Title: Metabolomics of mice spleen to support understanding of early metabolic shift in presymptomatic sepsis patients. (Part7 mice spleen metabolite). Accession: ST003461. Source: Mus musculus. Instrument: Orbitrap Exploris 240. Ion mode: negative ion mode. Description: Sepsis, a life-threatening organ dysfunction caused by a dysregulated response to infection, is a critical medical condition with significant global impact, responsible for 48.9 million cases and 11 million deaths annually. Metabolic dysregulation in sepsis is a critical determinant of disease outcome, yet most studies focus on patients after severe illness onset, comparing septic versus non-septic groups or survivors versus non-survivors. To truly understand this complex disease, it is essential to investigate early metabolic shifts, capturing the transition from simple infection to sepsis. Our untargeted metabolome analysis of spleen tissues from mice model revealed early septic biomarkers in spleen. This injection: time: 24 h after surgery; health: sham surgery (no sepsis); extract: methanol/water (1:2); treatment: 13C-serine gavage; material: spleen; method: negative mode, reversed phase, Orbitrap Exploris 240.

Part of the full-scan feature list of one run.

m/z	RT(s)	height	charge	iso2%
323.994	352	6.1e4	-	-
458.981	352	6.0e4	-	-
514.967	352	5.4e4	-	-
331.082	352	4.8e4	-	-
593.831	352	4.7e4	-	-
363.037	352	4.2e4	-	-
337.100	352	4.0e4	-	-
369.037	352	1.4e5	-	-
303.050	352	1.4e5	-	-
293.018	352	1.2e5	-	-
436.951	352	7.7e4	-	-
305.045	352	6.0e4	-	-
386.001	352	4.7e4	-	-
592.911	352	4.4e4	-	-
405.012	352	4.2e4	-	-
330.052	353	2.4e5	1	-
320.023	353	1.9e5	-	-
345.128	353	8.4e4	-	-
322.020	353	5.8e4	-	-
130.875	353	4.5e4	-	-
471.208	354	1.5e5	-	-
304.130	354	1.3e5	-	-
393.191	354	1.0e5	-	-
356.000	354	8.8e4	-	-
357.997	354	6.0e4	-	-
240.855	354	8.0e4	-	-
846.375	354	6.1e4	-	-
155.874	355	2.3e5	-	-
207.837	355	2.0e5	-	-
205.840	355	1.8e5	-	-
318.110	355	1.6e5	-	-
157.872	355	1.5e5	-	-
279.084	355	1.0e5	-	-
161.850	355	8.2e4	-	-
163.847	355	8.1e4	-	-
201.889	355	7.6e4	-	-
209.834	355	6.9e4	-	-
238.875	355	6.5e4	-	-
223.902	355	6.2e4	-	-
255.822	355	5.8e4	-	-
